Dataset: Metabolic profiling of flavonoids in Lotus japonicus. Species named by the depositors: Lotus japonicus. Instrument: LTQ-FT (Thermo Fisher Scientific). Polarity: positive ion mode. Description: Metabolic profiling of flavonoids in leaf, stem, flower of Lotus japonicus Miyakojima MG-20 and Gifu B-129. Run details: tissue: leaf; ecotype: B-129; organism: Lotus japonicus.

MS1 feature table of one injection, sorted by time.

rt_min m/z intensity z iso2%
28.25 264.1451 1.5e5 1 -
28.28 294.2649 3.5e5 - -
28.28 266.2336 2.1e5 1 -
28.47 422.1972 4.4e5 1 4
28.47 943.2881 3.4e5 1 12
28.47 294.2649 3.3e5 - -
28.48 271.1890 4.0e5 1 -
28.51 611.1639 1.6e5 1 -
28.54 294.2650 3.4e5 - -
28.58 845.2399 2.9e5 1 10
28.58 266.2336 2.1e5 - -
28.58 543.0504 1.6e5 - -
28.61 503.1185 1.3e5 1 -
28.62 620.1426 2.3e5 2 -
28.64 500.1099 2.7e5 2 -
28.64 263.0537 1.5e5 - -
28.68 856.2928 4.1e5 1 10
28.75 271.1890 4.3e5 - -
28.79 845.2419 6.4e5 1 10
28.79 294.2652 4.0e5 1 -
28.84 271.1891 5.6e5 - -
28.95 404.2301 1.5e5 1 -
28.99 378.6118 4.8e5 2 -
28.99 266.2338 2.5e5 - -
29.01 757.2224 1.0e7 1 10
29.02 294.2653 4.3e5 1 -
29.04 271.1892 5.9e5 1 1
29.08 779.2072 4.3e5 1 8
29.08 422.1981 2.2e5 1 4
29.08 776.1997 1.4e5 2 -
29.19 271.1890 5.3e5 - -
29.29 271.1889 5.5e5 - -
29.29 886.2669 2.7e5 1 11
29.29 908.2496 1.5e5 1 12
29.32 743.2068 4.4e5 1 8
29.41 294.2650 3.6e5 - -
29.43 271.1890 4.7e5 1 -
29.43 432.2823 2.6e5 1 -
29.44 391.2342 8.1e5 1 2
29.44 413.2164 4.4e5 1 -
29.44 408.2610 4.0e5 1 -
29.44 803.4449 3.0e5 1 10
29.44 373.2237 2.2e5 1 -
29.44 437.2378 1.4e5 1 -
29.49 1123.6869 1.4e5 - -
29.60 886.2659 1.3e6 1 12
29.60 271.1890 5.1e5 - -
29.60 908.2493 4.6e5 1 12
29.60 294.2651 3.6e5 1 -
29.60 266.2337 2.4e5 1 -
29.60 903.2943 1.6e5 1 11
29.71 377.1472 2.3e5 1 -
29.83 294.2650 3.5e5 1 -
29.91 557.2005 1.7e5 1 -
29.91 562.1558 1.4e5 1 -
29.97 829.2442 3.8e5 1 9
30.08 271.1889 5.4e5 1 1
30.09 870.3072 7.3e5 1 11
30.19 557.2005 2.1e5 1 2
30.19 378.1200 1.3e5 1 -
30.20 562.1559 1.7e5 1 -
30.41 843.2602 1.9e5 1 11
30.49 294.2650 3.8e5 - -
30.58 294.2650 3.4e5 - -
30.69 873.2712 2.8e5 1 11
30.77 609.2839 3.7e5 1 -
30.78 810.4200 2.1e5 1 -
30.89 810.9215 1.9e5 - -
30.92 595.1691 3.9e5 1 3
30.94 266.2336 2.6e5 1 -
30.98 727.2117 3.3e6 1 9
30.98 363.6066 1.4e5 2 -
31.00 271.1890 5.7e5 1 -
31.00 749.1953 2.9e5 1 7
31.02 294.2650 3.9e5 1 -
31.02 266.2336 2.9e5 1 -
31.05 843.2611 5.9e5 1 10
31.09 406.2454 1.6e5 1 -
31.11 389.2187 1.4e5 1 -
31.23 741.2275 2.4e5 1 8
31.44 271.1889 5.4e5 - -
31.50 843.2603 4.5e5 1 11
31.50 266.2336 2.7e5 1 -
31.50 865.2431 1.4e5 1 11
31.62 294.2650 3.7e5 - -
31.69 727.2119 1.4e5 1 -
31.72 841.2449 1.6e5 1 10
31.87 294.2650 3.7e5 - -
31.92 799.2334 4.0e5 1 9
31.92 266.2336 2.4e5 - -
31.99 294.2650 3.7e5 1 -
32.19 294.2650 3.7e5 - -
32.25 842.2400 2.0e5 1 9
32.28 294.2650 3.8e5 - -
32.33 635.2580 1.5e5 1 4
32.53 271.1889 5.7e5 - -
32.67 266.2336 2.3e5 - -
32.95 266.2336 2.4e5 - -
32.97 294.2650 3.6e5 - -
33.00 445.1361 1.9e5 1 -
33.06 595.1683 2.0e6 1 5
33.06 617.1512 2.4e5 1 5
33.24 380.0339 1.7e5 - -
33.25 294.2650 3.8e5 - -
33.37 294.2650 3.8e5 - -
33.42 266.2336 2.6e5 - -
33.53 266.2336 2.7e5 - -
33.61 271.1889 6.1e5 - -
33.61 294.2651 4.2e5 1 -
33.62 799.1946 1.4e5 - -
33.64 266.2337 2.8e5 - -
33.72 266.2338 2.8e5 - -
33.75 271.1891 6.6e5 - -
33.79 294.2652 3.6e5 - -
33.84 595.1685 6.7e6 1 5
33.84 297.5848 3.0e5 2 -
33.84 297.5865 2.1e5 2 -
33.85 1189.3381 2.4e5 1 22
33.88 617.1520 3.7e5 - -
33.93 271.1890 6.5e5 1 -
34.01 294.2651 3.7e5 - -
34.05 266.2336 2.7e5 1 -
34.08 294.2650 4.0e5 - -
34.13 266.2336 2.7e5 - -
34.25 295.0936 3.7e5 1 -
34.29 595.1686 6.1e5 1 4
34.35 294.2650 3.6e5 - -
34.44 294.2651 3.9e5 1 -
34.47 266.2337 2.6e5 - -
34.50 741.2286 3.4e5 1 7
34.53 459.2246 6.9e5 1 2
34.53 477.2354 6.8e5 1 2
34.53 494.2621 5.7e5 1 2
34.53 499.2176 4.9e5 1 2
34.53 1123.6882 1.3e5 1 26
34.58 933.2735 1.4e5 1 13
34.66 266.2337 2.7e5 - -
34.69 565.1579 1.1e6 1 4
34.70 271.1890 6.3e5 1 -
34.75 595.1691 1.6e5 1 -
34.81 896.2075 1.3e5 1 24
34.87 266.2336 2.7e5 - -
34.91 549.2569 3.9e5 1 -
34.91 294.2651 3.7e5 1 -
34.95 539.2362 1.5e5 1 -
35.03 297.0979 1.8e6 - -
35.06 279.0874 2.4e5 1 -
35.10 297.0979 2.2e6 1 2
35.10 741.2283 6.5e5 1 8
35.11 294.2651 3.6e5 - -
35.12 271.1890 5.2e5 - -
35.12 612.6656 1.5e5 - -
35.23 612.1639 2.4e5 - -
35.24 266.2337 2.8e5 - -
35.24 760.2101 2.2e5 2 -
35.24 319.0803 1.8e5 - -
35.26 615.1721 5.4e5 1 4
35.26 610.2169 2.9e5 1 4
35.26 565.1585 2.6e5 1 4
35.26 314.1248 2.4e5 1 -
35.29 655.1043 1.6e5 1 57
35.40 599.2004 1.8e5 1 4
35.45 575.1789 1.8e5 1 4
35.52 503.1936 3.1e5 1 4
35.55 266.2336 2.7e5 - -
35.57 681.1700 2.8e5 1 8
35.57 605.1897 2.0e5 1 4
35.81 321.1094 2.0e5 1 -
35.91 827.2653 2.2e5 1 8
35.97 271.1889 6.1e5 1 1
35.97 294.2650 3.7e5 1 -
36.15 266.2337 2.6e5 1 -
36.16 294.2650 3.4e5 - -
36.19 328.1121 2.2e5 - -
36.22 294.2651 3.3e5 - -
36.25 314.1248 2.5e5 1 -
36.27 615.1724 2.9e5 1 7
36.27 297.0982 2.2e5 - -
36.27 344.1357 1.5e5 1 -
36.28 271.1891 4.8e5 - -
36.28 645.1833 3.7e5 1 5
36.28 294.2652 3.4e5 1 -
36.30 327.1087 3.7e6 1 2
36.36 319.0803 3.3e5 1 -
36.37 266.2338 2.5e5 - -
36.39 294.2652 3.6e5 - -
36.41 627.1695 1.4e5 2 -
36.42 319.0802 3.2e5 1 -
36.44 297.0980 1.5e6 1 2
36.45 655.1042 1.3e5 1 48
36.47 612.1638 1.5e5 2 -
36.48 271.1890 4.9e5 - -
36.58 580.1635 1.3e5 - -
36.61 271.1891 7.6e5 - -
36.62 289.5887 2.9e5 2 -
36.62 725.2354 1.8e5 - -
36.65 579.1733 1.0e7 1 6
36.67 289.5871 4.9e5 2 -
36.70 266.2337 3.0e5 - -
36.76 1157.3499 6.2e5 1 -
